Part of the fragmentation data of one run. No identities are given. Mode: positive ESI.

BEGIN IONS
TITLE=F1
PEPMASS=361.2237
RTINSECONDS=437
167.0607 5
189.0771 10
190.0417 4
194.9456 7
205.0395 5
211.0644 4
215.0577 6
217.0589 7
218.9026 8
220.1057 10
233.1014 21
242.1087 14
250.0878 15
263.0847 7
275.1215 7
277.0884 6
280.1385 4
283.2661 5
284.3068 6
286.6833 6
298.8671 5
299.2722 5
323.8669 4
327.1857 5
337.2022 5
349.8551 5
352.1447 9
361.2243 100
END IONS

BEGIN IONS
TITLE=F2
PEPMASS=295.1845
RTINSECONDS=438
145.0142 6
145.0557 8
154.0558 8
175.0575 6
176.0692 58
181.0449 6
201.0448 14
209.1154 4
237.0671 10
263.0813 8
272.9214 6
275.0592 3
283.2658 7
289.1020 5
295.1840 100
END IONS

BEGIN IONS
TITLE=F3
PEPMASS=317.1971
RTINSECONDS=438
93.0698 5
136.0992 3
149.0670 5
154.0580 6
167.0673 6
189.0759 7
198.0358 5
198.0853 26
199.0869 6
202.0515 5
203.0621 5
219.0579 2
220.1140 7
237.0967 5
254.8908 5
263.0735 14
265.0842 4
283.2603 37
284.2596 4
299.1883 6
305.7212 2
307.1048 13
307.2061 2
307.9517 6
309.1125 5
312.1454 5
313.1399 2
317.1976 100
END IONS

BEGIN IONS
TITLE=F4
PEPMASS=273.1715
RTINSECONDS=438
153.0594 22
154.0561 100
156.0534 16
177.1358 11
193.0347 13
235.9528 12
237.0674 13
251.9117 6
256.0806 9
256.1612 13
263.0784 13
266.9482 9
273.1690 79
END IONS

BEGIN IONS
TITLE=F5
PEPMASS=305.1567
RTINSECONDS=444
109.0765 3
249.1701 4
251.9007 2
273.1555 1
291.6945 4
305.1587 100
END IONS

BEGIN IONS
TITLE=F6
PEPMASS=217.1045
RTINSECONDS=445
174.9701 7
175.1195 10
175.9746 8
217.1041 100
END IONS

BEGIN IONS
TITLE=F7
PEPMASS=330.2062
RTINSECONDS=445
131.0914 15
198.0806 15
203.0459 3
217.0414 19
219.0571 3
225.0607 11
248.9391 15
263.0661 8
282.8679 10
294.7973 6
305.8647 14
307.1060 12
308.9040 7
309.2891 13
313.2957 18
328.3136 10
330.2055 100
END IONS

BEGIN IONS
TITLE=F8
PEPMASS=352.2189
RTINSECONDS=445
147.1162 21
167.0674 17
198.0813 27
203.0525 4
207.0552 19
211.1021 25
213.0768 23
220.0927 25
231.9572 7
233.0676 18
238.9205 17
247.0822 15
253.1162 13
281.0945 23
286.8816 14
307.1231 21
308.8974 18
309.2756 22
328.8768 15
333.1217 16
334.8554 13
336.9033 14
350.1846 15
352.2207 100
END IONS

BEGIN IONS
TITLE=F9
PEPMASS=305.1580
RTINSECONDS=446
231.0841 3
251.0831 3
261.9056 3
264.1652 4
288.9329 4
305.1561 100
END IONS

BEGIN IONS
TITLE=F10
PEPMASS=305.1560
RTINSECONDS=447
221.9086 3
222.9132 6
303.1855 8
305.1584 100
END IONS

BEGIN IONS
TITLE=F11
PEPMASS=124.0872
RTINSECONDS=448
100.0306 26
124.0873 100
END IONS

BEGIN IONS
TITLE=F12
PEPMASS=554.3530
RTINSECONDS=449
89.0608 8
109.1012 8
133.0799 7
161.0709 11
217.8764 11
220.9344 9
233.0739 9
233.1371 13
250.2488 8
256.1268 11
263.0871 9
283.2576 8
290.9225 7
311.2936 21
357.2130 7
424.7871 9
457.3246 8
471.8881 7
482.4790 8
502.2798 15
521.5858 9
528.4822 7
529.9823 12
542.6426 10
551.3456 12
551.3804 9
551.8513 19
554.3557 100
END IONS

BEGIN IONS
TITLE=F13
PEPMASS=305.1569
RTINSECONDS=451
161.0313 5
305.1577 100
END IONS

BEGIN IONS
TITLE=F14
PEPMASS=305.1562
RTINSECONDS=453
275.0547 3
283.2657 4
302.7833 1
305.1569 100
END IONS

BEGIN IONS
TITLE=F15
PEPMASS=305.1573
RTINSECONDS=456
178.1677 3
201.1270 4
213.0936 3
239.2345 2
257.2464 1
275.2512 5
288.8862 2
297.1212 2
303.1433 3
305.1565 100
END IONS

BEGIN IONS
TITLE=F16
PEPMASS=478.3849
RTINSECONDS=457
151.0492 1
189.0453 1
196.0825 1
199.1735 1
213.1645 1
218.9879 1
251.0456 1
283.2611 15
284.2271 1
284.2665 3
285.2755 1
307.1073 1
308.1133 1
348.0823 2
391.2022 1
428.3866 1
443.3340 1
460.7610 2
463.3079 1
471.1065 1
476.8114 1
476.8452 1
478.3851 100
END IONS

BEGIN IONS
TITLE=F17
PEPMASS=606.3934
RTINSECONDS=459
97.1030 2
99.1192 2
115.9653 1
133.0820 2
189.1110 1
217.0973 2
221.1375 3
311.2930 1
377.2366 3
378.2197 1
425.2518 2
437.2385 1
463.2491 4
485.3413 2
499.3250 1
510.7597 1
527.3228 1
547.3355 1
554.3468 1
569.2995 1
569.3359 2
592.6713 1
595.3934 1
602.4431 2
603.3691 1
603.8889 6
604.4399 4
606.3952 100
END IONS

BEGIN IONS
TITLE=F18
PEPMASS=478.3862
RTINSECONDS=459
125.0174 2
197.0906 3
209.1389 2
267.2700 2
273.8649 2
282.8258 1
283.2621 11
309.2839 1
337.6984 1
372.8441 1
378.2754 1
388.2927 2
389.2647 2
411.3224 1
412.3479 2
429.2715 1
452.2752 2
457.7755 1
457.8431 1
459.9958 1
476.2886 1
478.3847 100
END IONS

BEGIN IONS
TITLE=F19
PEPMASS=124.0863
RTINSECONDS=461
123.0963 15
123.9686 17
124.0307 13
124.0587 18
124.0867 100
END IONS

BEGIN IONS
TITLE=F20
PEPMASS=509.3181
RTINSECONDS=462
89.0616 12
95.0969 12
97.1059 14
133.0836 12
141.1642 10
169.1991 14
184.8911 15
225.9931 14
227.1967 21
239.1470 10
254.1462 18
257.1392 15
269.0807 11
277.0952 13
283.1821 10
311.2965 25
368.2824 12
368.7145 15
395.4802 11
406.7291 12
408.9751 13
416.2137 10
454.7834 11
480.4941 13
506.3090 10
506.8066 19
507.5149 11
509.3204 100
END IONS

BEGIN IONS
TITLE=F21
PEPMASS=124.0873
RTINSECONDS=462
107.9656 9
124.0873 100
END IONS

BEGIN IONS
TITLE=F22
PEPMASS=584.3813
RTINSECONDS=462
89.0604 60
188.0990 71
192.1286 39
245.1934 47
251.0793 58
256.2038 100
278.0970 53
309.2716 54
311.1808 37
311.2838 41
330.1627 36
357.7390 93
383.3390 27
385.9964 69
396.2924 66
404.2857 38
440.3309 70
452.7142 26
463.2977 63
505.1764 24
521.7735 44
525.8981 25
538.2978 49
548.7686 51
582.4232 45
582.8776 43
END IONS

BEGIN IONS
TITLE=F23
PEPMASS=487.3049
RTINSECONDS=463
85.1031 7
87.0483 6
89.0573 6
171.1371 13
209.0807 9
219.1242 6
225.1097 7
227.1996 10
274.1508 7
308.9038 6
310.8976 6
319.1735 6
322.2232 6
371.7039 6
373.2081 6
380.4196 6
411.3263 7
446.8642 6
448.2592 6
452.2571 6
471.3546 6
484.3009 10
484.3971 10
484.7924 7
485.0242 9
485.3275 14
485.3595 8
487.3078 100
END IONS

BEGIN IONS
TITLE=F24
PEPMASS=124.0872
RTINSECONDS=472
123.0438 8
124.0365 22
124.0870 100
END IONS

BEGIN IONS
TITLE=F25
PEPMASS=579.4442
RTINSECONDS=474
101.0543 5
102.0512 5
199.1698 3
217.1290 5
227.2021 4
232.1163 9
262.1269 6
268.9409 5
289.1783 5
303.2121 5
311.2941 100
312.2960 18
313.1840 6
313.3037 3
358.3337 4
361.7137 6
371.2255 4
385.3300 10
409.1993 7
426.7606 5
473.3804 4
513.3734 4
525.9586 5
554.4834 6
560.7795 4
576.4234 5
576.8961 7
579.4511 19
END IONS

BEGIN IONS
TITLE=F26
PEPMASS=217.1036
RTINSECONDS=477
216.1220 12
216.9647 3
217.1045 100
END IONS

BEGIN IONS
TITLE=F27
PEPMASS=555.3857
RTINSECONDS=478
288.1020 2
295.2345 3
352.8301 1
395.2297 2
399.8293 4
485.3615 2
490.4985 1
490.7671 3
492.4086 3
517.7896 2
518.7611 2
521.7886 2
535.0413 2
536.7872 1
537.2333 1
543.5789 2
546.8246 3
550.4703 2
552.0555 2
552.3636 2
553.3367 3
553.3693 4
553.4005 4
555.3869 100
END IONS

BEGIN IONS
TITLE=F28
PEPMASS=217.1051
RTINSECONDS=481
80.9469 9
200.9231 21
217.1035 100
END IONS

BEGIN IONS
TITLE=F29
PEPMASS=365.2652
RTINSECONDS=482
90.9765 15
140.9760 7
156.9788 14
283.9685 5
305.1727 5
308.0519 12
318.8896 10
330.2359 14
365.2649 100
END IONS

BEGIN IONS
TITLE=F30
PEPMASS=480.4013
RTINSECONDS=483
187.0257 6
309.2817 3
339.9164 5
367.1635 4
391.2520 7
403.8263 3
457.7192 5
480.4002 100
END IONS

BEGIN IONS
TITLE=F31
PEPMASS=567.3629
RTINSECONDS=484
177.0683 24
195.0627 26
231.1501 25
251.1481 13
275.0561 16
282.2707 17
294.9157 22
310.2690 14
310.3156 20
311.2905 38
311.8188 17
355.2520 17
392.8835 19
404.2567 19
404.8387 17
413.2408 19
439.8510 26
450.2302 20
489.3717 18
500.7949 16
550.7333 12
551.3923 19
564.4126 14
565.3503 27
565.3884 13
565.4708 20
565.5807 28
567.3641 100
END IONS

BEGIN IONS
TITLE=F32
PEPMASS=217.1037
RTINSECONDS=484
163.0882 11
217.1053 100
END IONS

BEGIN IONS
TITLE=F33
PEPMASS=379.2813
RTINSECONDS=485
133.0818 10
183.1166 7
316.9595 14
323.2305 6
323.7178 5
358.8487 13
379.2810 100
END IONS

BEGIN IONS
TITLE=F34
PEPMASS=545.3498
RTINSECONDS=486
227.1964 13
238.2164 5
239.0710 11
240.9226 9
249.1047 18
265.0980 11
278.9032 12
298.2723 10
333.1239 12
367.2800 13
395.3136 13
420.7812 7
437.8016 7
449.7899 13
452.7819 12
458.8041 9
468.3777 11
519.9597 10
527.7708 6
543.2690 9
543.3883 28
543.4211 22
545.3502 100
END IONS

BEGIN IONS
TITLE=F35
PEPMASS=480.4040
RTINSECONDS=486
112.9001 26
126.1398 100
255.2276 53
289.1756 62
296.0947 69
311.2917 50
324.1667 64
363.8293 56
379.8278 82
382.9525 17
390.8542 62
425.3367 82
434.8622 51
442.7546 51
460.7765 41
463.3508 62
478.3639 49
END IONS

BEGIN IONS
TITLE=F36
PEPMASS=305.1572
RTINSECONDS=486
90.9753 2
97.9949 2
178.0571 2
187.0659 1
196.9346 2
266.1549 1
268.8897 2
281.8970 2
283.2642 1
286.8745 1
305.1575 100
END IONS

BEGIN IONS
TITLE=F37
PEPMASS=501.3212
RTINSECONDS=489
81.0694 7
175.0957 13
183.1713 7
199.1690 32
200.1726 10
217.9001 11
227.1999 11
233.0712 9
252.0789 15
263.0736 5
273.1641 4
283.8791 8
305.1334 11
322.8655 8
340.8708 2
361.8037 10
390.7350 22
391.8617 12
420.8121 7
438.8290 17
465.3069 9
468.3568 10
498.3336 13
499.3946 64
501.3194 100
END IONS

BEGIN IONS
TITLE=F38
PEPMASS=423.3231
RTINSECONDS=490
111.0422 12
131.0043 8
170.9937 8
173.0154 7
174.9960 10
212.1308 11
222.9023 9
242.8502 6
246.0353 7
301.2785 11
308.9100 17
360.8479 15
362.8607 8
376.8983 7
395.2210 11
398.7543 5
405.3394 6
406.2761 7
419.5137 3
421.1002 8
421.1464 9
421.3020 5
421.3446 7
423.3174 100
END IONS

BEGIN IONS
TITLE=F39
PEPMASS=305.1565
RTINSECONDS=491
218.9366 2
259.1383 2
265.1354 3
283.9030 2
303.1563 3
305.1554 100
END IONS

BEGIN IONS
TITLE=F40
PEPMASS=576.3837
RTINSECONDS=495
99.1159 3
135.1049 3
152.1527 3
177.1165 4
186.1238 2
190.9034 3
221.1342 5
227.2008 4
263.8747 3
323.1313 3
334.1878 3
351.2395 2
358.7498 3
366.2649 3
393.1931 2
416.2821 3
428.1445 2
439.2467 3
443.2819 3
525.2920 2
565.3873 2
573.3522 3
573.4309 5
573.8876 2
574.3589 3
574.4073 3
574.8732 2
576.3823 100
END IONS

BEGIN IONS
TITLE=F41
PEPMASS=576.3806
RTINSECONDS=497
166.0887 20
188.9111 16
295.1489 14
348.2169 16
377.2117 5
438.8353 10
460.7976 7
461.8118 8
482.7953 12
496.7998 7
503.3610 8
540.7603 8
559.7741 7
560.8123 14
563.3517 7
573.4188 21
574.2003 9
574.3824 37
574.4315 4
574.5389 11
574.6753 3
574.8655 12
576.3843 100
END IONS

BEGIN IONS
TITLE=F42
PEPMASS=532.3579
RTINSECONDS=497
85.1005 7
86.1041 5
139.1225 8
196.9346 5
220.9939 5
228.2059 5
265.0989 6
271.9212 2
274.9120 5
283.1727 4
377.2159 7
413.2870 8
416.7776 4
438.9828 3
465.2564 5
491.4302 5
522.4574 6
525.3323 6
526.2963 3
529.3605 5
530.4044 5
530.8215 5
532.3578 100
END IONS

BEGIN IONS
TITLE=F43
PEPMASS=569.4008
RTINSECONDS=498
228.2127 3
304.8539 5
322.8629 2
384.8193 3
425.2742 3
426.2972 2
429.3208 2
454.8557 5
459.8605 1
460.7928 1
461.7902 3
466.3513 3
471.3381 2
484.7842 3
500.7585 4
515.7835 3
540.8271 3
549.0336 5
549.6906 4
550.4209 2
564.0929 2
567.4293 2
569.4003 100
END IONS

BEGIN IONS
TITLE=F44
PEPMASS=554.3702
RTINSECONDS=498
93.0726 24
173.1053 38
175.1379 36
196.1331 45
228.9093 32
269.0499 23
284.2050 23
301.2076 44
309.2811 33
323.8602 27
334.2665 22
398.8279 25
398.8613 33
414.2453 33
414.7977 24
458.8089 28
471.2835 15
490.7860 37
495.8351 15
519.7454 19
526.2775 28
537.4962 26
537.7717 24
551.3334 21
552.3506 74
552.4250 25
552.8532 100
554.3739 73
END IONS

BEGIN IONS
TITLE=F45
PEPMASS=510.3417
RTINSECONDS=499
133.0881 23
180.8700 32
279.8166 24
309.2011 13
310.3764 28
384.7653 13
396.7579 17
463.2523 14
466.8380 15
468.3517 11
508.3193 21
510.3485 100
END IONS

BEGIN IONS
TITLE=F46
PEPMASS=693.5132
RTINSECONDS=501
133.0880 5
151.1534 5
171.1398 61
172.1489 5
178.1168 6
189.1173 8
199.1690 84
199.2100 5
200.1790 19
211.1475 4
214.0939 6
227.2020 100
228.2026 13
255.2352 30
256.2349 9
262.2609 4
317.2281 4
413.2759 4
414.2604 5
487.3578 6
543.4406 4
568.2444 5
632.4869 6
676.7203 4
682.4774 5
690.5367 5
691.4349 7
691.5059 6
END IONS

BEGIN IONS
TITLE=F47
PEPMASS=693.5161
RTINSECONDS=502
123.0791 17
171.1364 77
189.1083 13
199.1702 100
200.1745 22
227.1950 29
251.0895 21
254.1397 16
255.2299 33
256.2390 14
341.2160 13
344.2716 12
357.2013 12
367.3071 16
412.5009 13
413.3028 13
486.7491 13
521.3317 13
572.5820 21
628.7326 21
659.6959 18
674.6794 15
684.0141 21
684.2673 17
690.0302 25
691.4650 13
691.5907 15
693.5262 16
END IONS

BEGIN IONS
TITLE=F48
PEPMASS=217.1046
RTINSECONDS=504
160.0903 12
176.9600 12
200.9181 12
217.1047 100
END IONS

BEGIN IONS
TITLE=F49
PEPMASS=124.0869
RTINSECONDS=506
123.0584 2
123.0926 12
123.9761 3
124.0396 4
124.0877 100
END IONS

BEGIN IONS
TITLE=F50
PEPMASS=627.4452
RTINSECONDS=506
157.1302 2
227.2161 1
261.2361 1
279.2608 2
309.7282 1
309.9799 1
340.3276 1
350.7835 1
373.2603 3
382.8477 2
424.8303 1
445.2476 1
492.8958 1
518.7667 1
520.8248 1
546.7013 1
555.6894 2
566.7876 1
616.4374 1
619.1660 1
621.4182 1
625.3659 2
625.4066 3
627.4421 100
END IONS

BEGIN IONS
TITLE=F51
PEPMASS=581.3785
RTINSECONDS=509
142.9411 11
176.9956 10
197.0884 3
199.1692 13
226.0407 14
227.2030 54
228.2046 6
268.2754 15
284.8114 17
298.8750 7
319.2016 12
352.8263 11
380.8519 4
383.2664 13
383.8387 12
399.1258 10
403.3230 7
415.2744 12
470.8305 5
497.7632 10
498.8102 13
518.8176 11
536.8226 15
545.6938 7
561.6335 5
581.3726 100
END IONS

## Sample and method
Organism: Homo sapiens
Acquired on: maXis
Preparation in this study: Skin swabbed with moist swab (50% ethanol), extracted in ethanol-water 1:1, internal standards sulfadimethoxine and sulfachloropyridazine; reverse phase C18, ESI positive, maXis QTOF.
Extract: ethanol-water 1:1
Material: facial skin swab
Clinical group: healthy
Method: C18 reverse phase, ESI positive, maXis
Title: Shiseido skin samples
Tags: skin, beauty products
